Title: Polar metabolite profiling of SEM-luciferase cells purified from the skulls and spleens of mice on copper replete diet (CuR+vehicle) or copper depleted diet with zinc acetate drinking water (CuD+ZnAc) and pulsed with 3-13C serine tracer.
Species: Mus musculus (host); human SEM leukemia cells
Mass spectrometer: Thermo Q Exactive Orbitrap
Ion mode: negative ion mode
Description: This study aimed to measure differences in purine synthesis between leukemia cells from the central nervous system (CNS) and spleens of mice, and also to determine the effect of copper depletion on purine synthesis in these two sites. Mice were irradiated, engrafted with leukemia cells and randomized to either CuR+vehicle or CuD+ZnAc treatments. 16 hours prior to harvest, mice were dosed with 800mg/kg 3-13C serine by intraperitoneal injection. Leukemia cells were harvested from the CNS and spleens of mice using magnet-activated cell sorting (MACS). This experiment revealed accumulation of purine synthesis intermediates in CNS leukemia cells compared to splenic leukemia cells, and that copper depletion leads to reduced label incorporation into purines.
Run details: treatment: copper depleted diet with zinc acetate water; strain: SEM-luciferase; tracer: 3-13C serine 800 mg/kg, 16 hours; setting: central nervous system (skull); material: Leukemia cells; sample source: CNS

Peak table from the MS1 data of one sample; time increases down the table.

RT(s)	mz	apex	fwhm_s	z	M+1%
115	291.125	3.5e5	24	-	-
115	295.229	3.4e5	18	-	-
115	101.036	2.9e5	13	-	-
115	182.029	2.6e5	15	-	-
116	408.982	2.4e6	24	1	21
116	422.968	2.1e6	25	-	-
116	276.988	2.1e6	21	-	-
116	847.598	2.0e6	77	-	-
116	766.547	1.8e6	61	1	50
116	378.983	1.5e6	28	-	-
116	249.150	1.3e6	25	-	-
116	185.155	1.3e6	19	-	-
116	798.255	1.1e6	15	1	50
116	313.239	7.0e5	23	-	-
116	388.063	6.6e5	16	-	-
116	241.182	6.2e5	28	-	-
116	723.522	5.2e5	32	-	-
116	575.997	5.1e5	13	-	-
116	283.192	5.0e5	33	-	-
116	507.983	4.3e5	10	-	-
116	826.565	4.1e5	17	-	-
116	896.606	3.9e5	57	-	-
116	437.269	3.7e5	18	-	-
116	311.224	3.5e5	22	-	-
116	291.161	3.5e5	23	-	-
116	671.469	2.6e5	16	-	-
117	350.985	9.6e5	16	-	-
117	185.969	8.7e5	30	-	-
117	464.317	7.3e5	25	-	-
117	223.135	6.9e5	26	-	-
117	458.971	6.3e5	9	-	-
117	366.983	5.6e5	15	-	-
117	270.208	5.5e5	18	-	-
117	503.974	5.3e5	15	-	-
117	498.291	5.1e5	19	-	-
117	215.130	4.8e5	24	-	-
117	183.140	4.3e5	19	-	-
117	250.145	3.9e5	28	-	-
117	307.156	3.7e5	11	-	-
117	220.148	3.6e5	16	-	-
117	505.971	3.0e5	9	-	-
118	171.140	4.0e6	23	-	-
118	274.003	1.5e6	26	-	-
118	298.158	8.3e5	101	-	-
118	427.000	6.4e5	28	-	-
118	332.976	4.8e5	18	-	-
118	551.958	4.4e5	13	-	-
118	338.108	4.2e5	22	-	-
118	352.324	4.1e5	70	-	-
118	166.015	3.7e5	14	-	-
118	893.579	3.3e5	22	-	-
118	315.198	3.0e5	9	-	-
119	240.034	1.3e6	23	-	-
119	480.311	8.8e5	24	-	-
119	269.140	6.3e5	28	-	-
119	740.528	5.9e5	53	-	-
119	201.150	3.9e5	31	-	-
119	353.201	3.3e5	10	-	-
119	376.975	3.2e5	11	-	-
119	425.376	2.3e5	17	-	-
119	96.960	2.2e5	11	-	-
120	327.181	8.3e5	97	-	-
120	213.150	7.3e5	25	-	-
120	585.363	6.2e5	22	-	-
120	255.367	5.2e5	19	-	-
120	114.937	4.8e5	31	-	-
120	229.145	4.2e5	59	-	-
120	247.171	4.1e5	23	-	-
120	262.065	3.8e5	10	-	-
120	804.581	3.7e5	23	-	-
120	391.287	3.4e5	13	-	-
120	299.150	3.4e5	26	-	-
120	752.562	3.3e5	10	-	-
120	765.575	3.2e5	38	-	-
122	258.008	1.4e6	25	-	-
122	233.155	9.5e5	19	-	-
122	215.166	5.6e5	22	-	-
122	350.016	5.0e5	8	-	-
122	172.143	4.7e5	19	-	-
122	197.155	3.5e5	9	-	-
122	327.219	3.1e5	15	-	-
123	457.055	2.4e6	9	1	25
123	221.083	1.9e6	25	1	15
123	219.176	1.2e6	25	-	-
123	289.981	7.2e5	26	-	-
123	199.135	7.1e5	17	-	-
123	214.010	5.4e5	19	-	-
123	315.024	5.2e5	19	-	-
123	211.098	5.0e5	21	-	-
123	225.150	4.4e5	23	-	-
123	354.964	4.3e5	14	-	-
123	388.189	4.2e5	10	-	-
123	382.552	3.8e5	8	-	-
123	207.140	3.8e5	26	-	-
123	352.550	3.7e5	13	-	-
123	389.129	2.9e5	11	-	-
123	333.209	2.9e5	14	-	-
123	322.074	2.9e5	7	-	-
123	134.895	2.9e5	7	-	-
123	181.055	2.4e5	8	-	-
124	584.360	1.8e6	25	-	-
124	556.329	1.8e6	22	1	30
124	243.034	1.4e6	14	-	-
124	83.025	9.1e5	78	-	-
124	379.028	8.9e5	8	-	-
124	211.135	8.7e5	17	-	-
124	515.681	7.8e5	21	2	58
124	502.168	7.8e5	18	-	-
124	413.066	6.1e5	18	-	-
124	177.093	4.6e5	23	-	-
124	409.238	4.4e5	16	-	-
124	366.064	4.0e5	11	-	-
124	264.159	4.0e5	15	-	-
124	167.108	3.4e5	34	-	-
124	435.253	3.1e5	11	-	-
124	668.229	2.9e5	7	-	-
124	127.004	2.4e5	13	-	-
125	646.248	3.2e6	14	1	44
125	344.037	1.6e6	18	2	30
125	212.013	1.6e6	10	-	-
125	297.172	6.6e5	15	-	-
125	201.023	5.0e5	15	-	-
125	132.930	4.3e5	49	-	-
125	501.293	3.4e5	7	-	-
125	336.013	3.0e5	23	-	-
126	228.161	3.5e6	11	1	14
126	322.619	2.0e6	11	2	38
126	514.675	9.3e5	17	2	52
126	393.982	8.6e5	9	-	-
126	582.344	8.1e5	21	-	-
126	201.114	6.7e5	22	-	-
126	314.952	5.0e5	30	-	-
126	283.135	4.5e5	24	-	-
126	237.078	4.4e5	53	-	-
126	545.319	4.1e5	10	-	-
126	359.173	4.0e5	9	-	-
126	457.267	3.7e5	9	-	-
126	169.124	3.6e5	15	-	-
126	381.125	3.5e5	7	-	-
126	448.309	3.3e5	13	-	-
126	271.192	3.1e5	10	-	-
126	98.025	2.9e5	9	-	-
127	501.667	1.4e6	15	-	-
127	185.119	8.0e5	18	-	-
127	167.039	5.0e5	11	-	-
127	346.052	4.8e5	7	-	-
127	354.205	3.3e5	8	-	-
127	255.124	3.2e5	17	-	-
127	197.119	3.0e5	14	-	-
128	165.041	2.3e6	10	-	-
128	197.997	1.5e6	9	-	-
128	170.986	1.1e6	8	-	-
128	269.132	1.0e6	38	-	-
128	187.134	7.8e5	24	-	-
128	375.183	6.9e5	9	-	-
128	312.056	5.5e5	6	-	-
128	123.015	4.9e5	113	-	-
128	443.039	4.8e5	9	-	-
128	227.130	4.4e5	18	-	-
128	213.114	4.3e5	8	-	-
128	199.994	4.1e5	8	-	-
128	256.156	4.0e5	15	-	-
128	184.018	3.9e5	5	-	-
128	285.127	3.4e5	9	-	-
128	182.989	3.1e5	10	-	-
128	460.330	2.6e5	10	-	-
128	212.166	2.5e5	8	-	-
130	171.103	2.4e6	13	-	-
130	295.899	2.1e6	7	-	-
130	167.005	1.3e6	92	-	-
130	487.651	1.1e6	13	2	45
130	438.103	7.1e5	10	-	-
130	145.087	6.4e5	14	-	-
130	241.085	6.0e5	14	-	-
130	293.141	5.5e5	33	-	-
130	500.659	5.4e5	17	-	-
130	297.896	5.3e5	7	-	-
130	81.046	5.2e5	126	-	-
130	213.016	4.4e5	9	-	-
130	413.241	4.1e5	11	-	-
130	172.983	3.8e5	6	-	-
130	314.107	3.8e5	15	-	-
130	243.124	3.5e5	10	-	-
130	155.108	3.5e5	9	-	-
130	170.119	3.2e5	21	-	-
130	154.088	3.2e5	22	-	-
130	214.182	3.0e5	10	-	-
130	263.166	3.0e5	14	-	-
130	127.077	2.9e5	32	-	-
131	214.146	1.5e6	7	-	-
131	163.077	1.2e6	19	-	-
131	157.087	1.1e6	21	-	-
131	183.103	1.0e6	7	-	-
131	340.189	6.6e5	7	-	-
131	199.098	5.1e5	13	-	-
131	382.552	4.3e5	5	-	-
131	175.098	4.3e5	10	-	-
131	101.036	3.9e5	31	-	-
131	141.093	3.8e5	16	-	-
131	257.140	3.7e5	14	-	-
131	217.043	3.5e5	10	-	-
131	153.020	2.5e5	17	-	-
132	400.122	3.6e6	7	2	37
132	662.225	1.4e6	7	1	37
132	178.983	1.0e6	10	-	-
132	179.000	8.6e5	9	-	-
132	207.013	7.8e5	37	-	-
132	241.145	6.9e5	31	-	-
132	187.098	6.6e5	26	-	-
132	845.246	5.8e5	7	-	-
132	237.125	5.4e5	28	-	-
132	167.018	5.1e5	14	-	-
132	149.061	4.8e5	10	-	-
132	407.282	4.3e5	8	-	-
132	299.150	3.5e5	17	-	-
132	598.236	3.4e5	14	-	-
132	215.093	3.3e5	8	-	-
132	515.983	2.7e5	5	-	-
132	352.324	2.5e5	26	-	-
132	227.093	2.3e5	17	-	-
133	106.041	4.1e6	6	-	-
133	132.057	2.1e6	5	-	-
133	173.119	1.6e6	9	-	-
133	236.093	1.3e6	7	-	-
133	202.109	1.3e6	10	-	-
133	163.063	1.2e6	9	-	-
133	171.068	1.2e6	7	-	-
133	157.053	8.8e5	9	-	-
133	243.161	8.3e5	7	-	-
133	383.059	8.2e5	3	-	-
133	130.041	6.6e5	10	-	-
133	173.083	6.2e5	8	-	-
133	531.088	5.4e5	5	-	-
133	664.258	5.3e5	14	-	-
133	136.052	4.5e5	14	-	-
133	121.077	3.8e5	10	-	-
133	261.135	3.7e5	6	-	-
133	124.052	3.6e5	10	-	-
133	258.172	3.5e5	28	-	-
134	153.023	1.3e6	8	-	-
134	182.038	4.2e5	10	-	-
134	179.072	3.0e5	8	-	-
134	744.558	2.8e5	25	-	-
135	197.013	3.4e6	9	-	-
135	135.057	2.1e6	15	-	-
135	277.030	1.9e6	10	-	-
135	236.003	1.8e6	10	-	-
135	199.010	1.2e6	9	-	-
135	279.993	1.0e6	9	-	-
135	423.968	7.2e5	11	-	-
135	429.024	4.2e5	16	-	-
135	149.992	4.1e5	31	-	-
135	145.015	3.8e5	44	-	-
135	623.983	3.7e5	6	-	-
135	176.036	3.2e5	13	-	-
135	135.046	3.0e5	31	-	-
135	98.025	2.9e5	9	-	-
135	184.968	2.6e5	13	-	-
135	170.002	2.5e5	6	-	-
137	126.996	4.3e6	9	1	10
137	192.013	2.7e6	11	-	-
137	107.037	1.4e6	16	-	-
137	125.988	6.6e5	8	-	-
137	185.082	6.6e5	30	-	-
137	312.997	4.5e5	10	-	-
137	86.025	2.5e5	18	-	-
138	503.983	1.8e6	11	1	20
138	168.013	7.8e5	24	-	-
138	197.083	4.7e5	17	-	-
138	425.964	3.8e5	11	-	-
138	137.061	2.8e5	9	-	-
138	227.141	2.4e5	7	-	-
139	194.083	3.8e5	6	-	-
140	465.110	4.4e5	14	-	-
140	185.987	2.9e5	17	-	-
141	169.088	4.8e5	26	-	-
141	213.965	3.2e5	7	-	-
141	348.979	2.5e5	9	-	-
142	106.041	4.4e6	6	-	-
142	137.025	9.3e5	41	-	-
142	192.067	6.3e5	13	-	-
142	165.056	6.2e5	14	-	-
142	120.057	3.7e5	10	-	-
142	242.124	3.1e5	6	-	-
143	220.066	1.2e6	16	-	-
143	143.072	5.7e5	41	-	-
143	148.999	4.9e5	25	-	-
143	165.020	4.1e5	45	-	-
143	150.998	3.5e5	8	-	-
143	768.555	3.5e5	52	-	-
143	155.072	3.0e5	24	-	-
145	407.003	1.1e6	15	-	-
145	159.103	9.4e5	20	-	-
145	172.099	6.2e5	20	-	-
145	133.017	5.2e5	16	-	-
145	172.992	4.9e5	10	-	-
145	166.015	3.4e5	14	-	-
145	741.532	2.9e5	13	-	-
145	108.022	2.6e5	13	-	-
145	342.168	2.5e5	14	-	-
145	884.543	2.5e5	10	-	-
146	241.120	1.5e6	17	-	-
146	131.072	1.2e6	17	-	-
146	468.955	9.6e5	21	-	-
146	193.992	4.9e5	39	-	-
146	381.983	4.7e5	13	-	-
146	146.025	3.7e5	7	-	-
146	199.983	3.6e5	9	-	-
146	316.012	3.0e5	8	-	-
146	213.078	2.8e5	7	-	-
146	124.052	2.8e5	14	-	-
146	163.982	2.2e5	8	-	-
146	389.987	2.0e5	13	-	-
147	101.061	1.4e6	20	-	-
147	151.040	6.8e5	14	-	-
147	203.093	2.9e5	8	-	-
147	716.528	2.3e5	13	-	-
147	616.475	2.1e5	9	-	-
148	188.093	1.8e6	16	-	-
148	178.928	5.2e5	38	-	-
148	222.015	4.1e5	26	-	-
148	391.026	3.5e5	14	-	-
148	179.072	3.5e5	10	-	-
148	752.561	3.1e5	11	-	-
149	126.012	3.1e6	13	1	9
149	261.938	2.7e6	11	-	-
149	186.114	9.2e5	21	-	-
149	163.986	5.1e5	9	-	-
149	262.975	3.7e5	29	-	-
149	138.990	3.4e5	28	-	-
149	71.890	3.3e5	11	-	-
149	847.007	2.5e5	9	-	-
149	154.088	2.1e5	13	-	-
150	115.040	2.4e6	14	-	-
150	179.057	7.8e5	46	-	-
150	415.009	5.8e5	22	-	-
150	151.994	4.6e5	30	-	-
150	139.007	3.3e5	6	-	-
150	283.192	3.0e5	8	-	-
150	850.615	2.6e5	26	-	-
150	152.036	2.5e5	9	-	-
150	71.889	2.2e5	21	-	-
151	425.005	8.7e5	6	-	-
151	413.943	5.6e5	22	-	-
153	179.003	7.1e5	21	-	-
153	123.902	3.3e5	23	-	-
153	171.995	2.0e5	6	-	-
154	364.992	9.4e5	9	-	-
154	794.556	5.3e5	15	-	-
154	399.944	4.0e5	18	-	-
154	310.004	3.2e5	13	-	-
154	765.575	3.1e5	14	-	-
154	127.004	3.1e5	25	-	-
154	167.018	2.3e5	9	-	-
155	397.949	2.5e6	22	-	-
155	178.984	1.8e6	31	-	-
155	91.022	1.7e6	10	-	-
155	179.000	1.2e6	22	-	-
155	368.967	6.2e5	13	-	-
155	193.017	4.4e5	15	-	-
155	384.965	3.9e5	10	-	-
155	548.967	3.3e5	8	-	-
155	277.145	3.0e5	18	-	-
156	288.110	7.9e5	16	-	-
156	166.055	7.1e5	31	-	-
156	113.025	4.1e5	16	-	-
156	144.976	3.8e5	37	-	-
156	185.155	3.0e5	9	-	-
156	464.317	2.7e5	9	-	-
157	137.998	6.3e5	32	-	-
157	158.127	3.5e5	13	-	-
157	284.957	3.4e5	24	-	-
157	142.051	3.1e5	10	-	-
158	106.041	4.6e6	3	-	-
158	150.990	3.7e6	42	-	-
158	83.014	2.6e6	10	-	-
158	166.985	2.6e6	44	-	-
158	179.989	1.5e6	39	-	-
158	132.057	1.4e6	6	-	-
158	121.983	1.3e6	38	-	-
158	109.041	1.2e6	8	-	-
158	138.002	1.2e6	5	-	-
158	209.003	1.0e6	7	-	-
158	172.958	9.2e5	7	-	-
158	133.017	8.3e5	25	-	-
158	159.067	6.1e5	8	-	-
158	137.036	5.8e5	31	-	-
158	158.083	5.5e5	29	-	-
158	183.013	4.7e5	20	-	-
158	194.988	4.4e5	17	-	-
158	249.150	3.0e5	10	-	-
159	162.993	7.1e5	36	-	-
159	223.981	5.9e5	32	-	-
159	85.030	3.5e5	17	-	-
159	129.031	2.9e5	9	-	-
161	848.608	1.9e6	72	-	-
161	176.039	1.4e6	18	-	-
161	122.033	7.7e5	17	-	-
161	222.971	4.9e5	29	-	-
161	78.011	4.0e5	28	-	-
